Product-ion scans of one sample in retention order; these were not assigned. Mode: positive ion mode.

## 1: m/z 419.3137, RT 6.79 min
275.069, 1.000
127.030, 0.594
401.245, 0.376
293.248, 0.375
149.050, 0.164
402.287, 0.126
383.288, 0.066
361.309, 0.057
374.356, 0.054
359.258, 0.053

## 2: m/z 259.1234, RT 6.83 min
259.123, 1.000
203.061, 0.332
241.157, 0.020
241.118, 0.014
216.909, 0.012
163.829, 0.011
164.072, 0.010
212.202, 0.010
175.078, 0.010
177.009, 0.010

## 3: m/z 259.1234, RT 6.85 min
241.247, 1.000
227.219, 0.300
215.100, 0.194
198.971, 0.167
184.203, 0.122
139.172, 0.116
159.184, 0.100
213.206, 0.094
163.205, 0.092
242.151, 0.089

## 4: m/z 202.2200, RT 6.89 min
185.079, 1.000
142.074, 0.856
184.132, 0.527
161.000, 0.249
174.190, 0.097
156.171, 0.054
155.082, 0.040
114.083, 0.040
170.171, 0.039
192.902, 0.039

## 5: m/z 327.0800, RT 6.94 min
327.076, 1.000
98.984, 0.434
174.991, 0.149
250.999, 0.027
309.219, 0.025
233.034, 0.018
267.209, 0.012
105.033, 0.011
291.208, 0.008
161.130, 0.008

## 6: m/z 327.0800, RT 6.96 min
250.993, 1.000
309.226, 0.252
174.998, 0.107
291.251, 0.074
267.272, 0.054
253.225, 0.036
284.964, 0.032
310.312, 0.032
213.110, 0.030
308.286, 0.029

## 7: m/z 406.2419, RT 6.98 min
212.117, 1.000
100.111, 0.127
313.145, 0.084
195.088, 0.070
100.093, 0.044

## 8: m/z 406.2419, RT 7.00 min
361.164, 1.000
388.247, 0.653
389.245, 0.482
346.389, 0.245
325.241, 0.153
343.247, 0.151
212.102, 0.136
265.255, 0.132
123.042, 0.117
347.662, 0.107

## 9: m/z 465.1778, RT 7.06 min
433.128, 1.000
409.093, 0.871
387.163, 0.643
433.832, 0.058
377.052, 0.030
331.088, 0.029
388.024, 0.017
447.255, 0.016
410.114, 0.015
369.167, 0.014

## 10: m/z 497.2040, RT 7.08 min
419.218, 1.000
465.172, 0.514
401.206, 0.431
479.186, 0.254
447.159, 0.215
196.974, 0.118
441.132, 0.033
301.105, 0.023
420.099, 0.017
409.125, 0.014

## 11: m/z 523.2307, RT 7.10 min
465.227, 1.000
505.333, 0.984
504.174, 0.518
463.061, 0.222
478.348, 0.204
514.380, 0.175
479.144, 0.161
435.142, 0.158
341.397, 0.148
506.288, 0.135

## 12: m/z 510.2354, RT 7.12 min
433.152, 1.000
465.178, 0.679
387.192, 0.648
331.129, 0.641
409.116, 0.576
377.090, 0.429
369.181, 0.082
313.119, 0.037
321.028, 0.033
447.168, 0.028

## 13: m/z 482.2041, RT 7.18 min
465.216, 1.000
437.239, 0.255
464.248, 0.242
419.326, 0.049
421.825, 0.040
426.200, 0.031
450.371, 0.029
447.286, 0.029
466.387, 0.028
361.083, 0.027

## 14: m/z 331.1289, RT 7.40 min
275.017, 1.000
174.973, 0.571
231.037, 0.358
83.051, 0.084
227.004, 0.082
313.158, 0.078
253.046, 0.067
180.953, 0.056
101.039, 0.038
254.962, 0.037

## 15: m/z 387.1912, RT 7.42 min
332.132, 1.000
331.129, 0.272
175.015, 0.112
276.070, 0.062
176.018, 0.056
232.080, 0.051
275.066, 0.049
231.077, 0.036
101.059, 0.017

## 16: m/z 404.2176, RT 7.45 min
341.185, 1.000
387.199, 0.809
386.220, 0.672
359.249, 0.547
344.168, 0.291
325.261, 0.256
319.295, 0.166
369.146, 0.164
323.282, 0.162
241.103, 0.159

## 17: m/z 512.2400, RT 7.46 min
435.158, 1.000
467.183, 0.884
389.196, 0.693
333.134, 0.314
434.155, 0.258
332.133, 0.190
388.194, 0.183
411.121, 0.174
379.094, 0.144
331.128, 0.120

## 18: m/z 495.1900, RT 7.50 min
369.181, 1.000
439.126, 0.877
313.118, 0.754
181.025, 0.553
495.188, 0.437
283.108, 0.233
195.041, 0.206
127.015, 0.172
179.046, 0.143
227.046, 0.108

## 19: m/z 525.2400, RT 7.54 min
480.249, 1.000
467.237, 0.553
466.227, 0.485
507.413, 0.471
479.391, 0.167
409.232, 0.155
508.196, 0.146
462.327, 0.139
340.368, 0.128
464.218, 0.114

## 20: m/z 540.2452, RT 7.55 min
495.188, 1.000
439.126, 0.612
369.181, 0.329
313.118, 0.132
195.040, 0.055
283.108, 0.047
181.025, 0.042
179.046, 0.027
383.063, 0.023
209.056, 0.021

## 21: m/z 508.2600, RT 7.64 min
407.100, 1.000
122.080, 0.509
463.163, 0.208
351.038, 0.108
104.070, 0.043
155.010, 0.042
184.073, 0.027
472.280, 0.025
277.698, 0.024
90.991, 0.020

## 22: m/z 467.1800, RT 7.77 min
333.134, 1.000
435.158, 0.561
379.095, 0.426
332.132, 0.412
331.129, 0.219
389.197, 0.217
117.009, 0.160
371.186, 0.129
378.092, 0.121
323.031, 0.102

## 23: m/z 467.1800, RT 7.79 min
435.204, 1.000
389.244, 0.609
411.140, 0.325
434.222, 0.126
410.139, 0.085
388.281, 0.084
387.227, 0.071
433.249, 0.061
435.932, 0.060
409.243, 0.043

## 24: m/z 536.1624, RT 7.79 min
299.060, 1.000
281.050, 0.770
149.044, 0.552
415.034, 0.468
344.974, 0.243
359.026, 0.153
221.083, 0.132
167.054, 0.111
341.016, 0.102
223.062, 0.096

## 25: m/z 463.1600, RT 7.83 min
407.100, 1.000
463.162, 0.428
275.006, 0.187
351.037, 0.179
147.116, 0.017

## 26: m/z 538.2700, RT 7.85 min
417.033, 1.000
301.057, 0.935
299.060, 0.758
283.047, 0.729
451.162, 0.665
281.050, 0.654
149.044, 0.625
300.061, 0.359
465.176, 0.280
282.050, 0.255

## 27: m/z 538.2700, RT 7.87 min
521.142, 1.000
465.151, 0.505
505.066, 0.438
493.211, 0.357
520.416, 0.190
283.002, 0.122
281.013, 0.089
282.066, 0.052
465.815, 0.035
522.006, 0.019

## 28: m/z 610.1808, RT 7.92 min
285.008, 1.000
128.106, 0.818
355.068, 0.816
221.083, 0.573
149.044, 0.475
299.060, 0.471
281.050, 0.355
400.982, 0.274
239.093, 0.269
146.117, 0.191

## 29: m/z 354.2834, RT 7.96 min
103.058, 1.000
175.052, 0.695
337.297, 0.305
309.270, 0.042
319.363, 0.021
305.169, 0.013
296.336, 0.012
163.214, 0.011
291.296, 0.011
267.061, 0.011

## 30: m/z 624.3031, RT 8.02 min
465.201, 1.000
439.345, 0.288
606.310, 0.138
607.189, 0.035
160.125, 0.028
466.112, 0.025
579.313, 0.019
561.355, 0.018
142.051, 0.018
369.186, 0.016

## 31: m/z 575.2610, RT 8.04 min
530.297, 1.000
557.300, 0.795
477.331, 0.635
517.303, 0.418
313.306, 0.352
558.163, 0.293
543.264, 0.262
475.296, 0.238
501.414, 0.210
515.895, 0.189

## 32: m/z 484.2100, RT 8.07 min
467.350, 1.000
439.427, 0.938
421.297, 0.736
466.263, 0.579
425.117, 0.481
426.991, 0.206
448.234, 0.143
438.053, 0.134
443.202, 0.112
425.942, 0.097

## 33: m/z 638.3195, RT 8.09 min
465.180, 1.000
453.387, 0.344
620.400, 0.290
174.104, 0.094
621.309, 0.054
593.452, 0.046
582.427, 0.045
156.048, 0.043
517.300, 0.037
575.185, 0.028

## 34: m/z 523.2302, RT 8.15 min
465.219, 1.000
505.318, 0.137
504.376, 0.131
477.353, 0.041
463.304, 0.040
466.089, 0.028
478.321, 0.027
467.241, 0.027
487.266, 0.024
464.345, 0.023

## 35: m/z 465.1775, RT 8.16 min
433.169, 1.000
387.199, 0.738
409.121, 0.439
447.256, 0.042
369.243, 0.041
331.196, 0.036
415.209, 0.035
377.115, 0.029
408.162, 0.024
409.983, 0.018

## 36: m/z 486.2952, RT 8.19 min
100.112, 1.000
331.129, 0.168
387.191, 0.025
175.014, 0.018

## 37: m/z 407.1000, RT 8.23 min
351.012, 1.000
389.247, 0.201
351.950, 0.043
253.313, 0.029
349.224, 0.028
390.214, 0.027
347.359, 0.023
343.878, 0.022
179.156, 0.017
155.005, 0.016

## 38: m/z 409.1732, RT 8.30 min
391.252, 1.000
349.097, 0.281
351.242, 0.206
392.300, 0.191
331.226, 0.179
377.201, 0.168
365.332, 0.162
353.057, 0.127
363.308, 0.124
311.149, 0.093

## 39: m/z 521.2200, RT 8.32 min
502.747, 1.000
448.302, 0.988
503.456, 0.948
447.340, 0.780
504.367, 0.767
465.128, 0.734
475.946, 0.621
303.187, 0.609
461.259, 0.564
505.232, 0.481

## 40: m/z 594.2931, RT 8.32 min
100.112, 1.000
577.131, 0.261
439.125, 0.259
369.181, 0.228
495.188, 0.198
313.118, 0.122
149.022, 0.109
181.025, 0.070
193.048, 0.065
283.107, 0.043

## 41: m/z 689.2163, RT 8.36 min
495.209, 1.000
194.970, 0.572
671.443, 0.343
591.522, 0.129
504.506, 0.115
672.667, 0.093
495.947, 0.070
602.384, 0.062
670.486, 0.056
503.420, 0.043

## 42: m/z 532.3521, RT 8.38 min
375.170, 1.000
431.232, 0.795
487.294, 0.281
532.352, 0.052
319.108, 0.047

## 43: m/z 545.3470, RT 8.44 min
527.342, 1.000
545.352, 0.512
528.359, 0.469
482.340, 0.367
487.353, 0.311
485.237, 0.265
500.533, 0.257
471.577, 0.201
447.427, 0.198
489.259, 0.195

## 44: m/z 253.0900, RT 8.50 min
235.166, 1.000
211.064, 0.267
217.126, 0.211
195.019, 0.205
197.050, 0.129
207.139, 0.124
193.054, 0.090
183.156, 0.065
221.106, 0.056
169.098, 0.046

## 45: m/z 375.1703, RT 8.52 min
319.108, 1.000
375.171, 0.529
263.046, 0.497

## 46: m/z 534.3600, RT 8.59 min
433.238, 1.000
489.301, 0.763
376.173, 0.532
377.176, 0.529
432.236, 0.449
534.359, 0.290
474.868, 0.190
488.297, 0.112
375.170, 0.084
492.878, 0.066

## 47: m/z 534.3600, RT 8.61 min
489.307, 1.000
488.339, 0.298
433.246, 0.180
432.267, 0.110
490.269, 0.023
487.364, 0.018
431.174, 0.014

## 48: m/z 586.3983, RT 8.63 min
487.364, 1.000
569.452, 0.818
568.285, 0.530
523.371, 0.345
526.255, 0.262
541.416, 0.262
431.217, 0.248
465.196, 0.225
505.384, 0.118
401.330, 0.104

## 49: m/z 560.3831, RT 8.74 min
543.376, 1.000
487.346, 0.932
542.318, 0.873
500.043, 0.298
497.461, 0.257
525.059, 0.251
515.524, 0.233
502.294, 0.199
486.565, 0.172
431.326, 0.162

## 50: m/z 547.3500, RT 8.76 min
530.419, 1.000
529.381, 0.780
502.274, 0.668
487.327, 0.395
515.246, 0.337
362.377, 0.214
488.394, 0.151
538.703, 0.077
448.309, 0.074
371.191, 0.069

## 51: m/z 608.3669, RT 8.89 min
590.455, 1.000
591.360, 0.581
563.298, 0.539
487.421, 0.417
423.335, 0.333
548.342, 0.331
510.393, 0.284
549.623, 0.229
552.147, 0.222
550.576, 0.195

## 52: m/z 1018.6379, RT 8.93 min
532.351, 1.000
531.325, 0.712
958.567, 0.128
1000.870, 0.098
501.507, 0.081
878.519, 0.059
931.634, 0.055
890.535, 0.051
879.376, 0.049
856.412, 0.046

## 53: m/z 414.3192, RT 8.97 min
369.169, 1.000
211.106, 0.733
355.216, 0.518
193.106, 0.283
144.938, 0.259
217.077, 0.165
397.310, 0.158
235.164, 0.154
337.237, 0.150
396.297, 0.088

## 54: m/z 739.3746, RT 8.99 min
721.532, 1.000
641.551, 0.969
554.531, 0.571
722.378, 0.555
679.334, 0.466
531.255, 0.420
545.437, 0.397
703.300, 0.333
683.095, 0.296
681.487, 0.224

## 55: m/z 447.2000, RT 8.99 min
447.203, 1.000
353.186, 0.356
391.140, 0.200
297.123, 0.046
165.030, 0.045
273.220, 0.038
241.061, 0.021
155.009, 0.010
335.078, 0.008
136.999, 0.008

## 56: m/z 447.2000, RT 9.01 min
391.132, 1.000
353.174, 0.516
431.141, 0.179
289.127, 0.163
273.144, 0.159
141.041, 0.120
307.202, 0.068
311.267, 0.065
429.415, 0.055
297.176, 0.043

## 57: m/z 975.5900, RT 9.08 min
488.393, 1.000
432.267, 0.635
489.314, 0.604
487.330, 0.477
375.126, 0.455
376.213, 0.449
431.312, 0.329
377.244, 0.291
433.346, 0.241
957.292, 0.099

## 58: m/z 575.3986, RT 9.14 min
488.340, 1.000
530.366, 0.313
557.295, 0.286
487.363, 0.248
432.309, 0.171
431.352, 0.164
477.268, 0.129
558.111, 0.093
515.413, 0.093
529.729, 0.083

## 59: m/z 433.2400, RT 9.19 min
98.984, 1.000
377.177, 0.178
377.089, 0.128
321.113, 0.111
117.009, 0.097
210.949, 0.096
320.110, 0.079
321.027, 0.059
208.951, 0.056
376.171, 0.055

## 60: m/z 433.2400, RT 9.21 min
377.128, 1.000
376.155, 0.250
320.861, 0.183
322.857, 0.149
415.161, 0.072
388.178, 0.032
416.080, 0.028
141.183, 0.025
275.132, 0.024
375.185, 0.022

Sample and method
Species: Mus musculus
Instrument: LTQ Orbitrap Velos
Material: lung
Method: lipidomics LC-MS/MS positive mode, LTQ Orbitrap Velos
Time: 7 days
Project: Mouse lung lipidome response to a wild type infectious clone of H7N9 Influenza virus and mutants
Tags: omics, lipidomics, H7N9
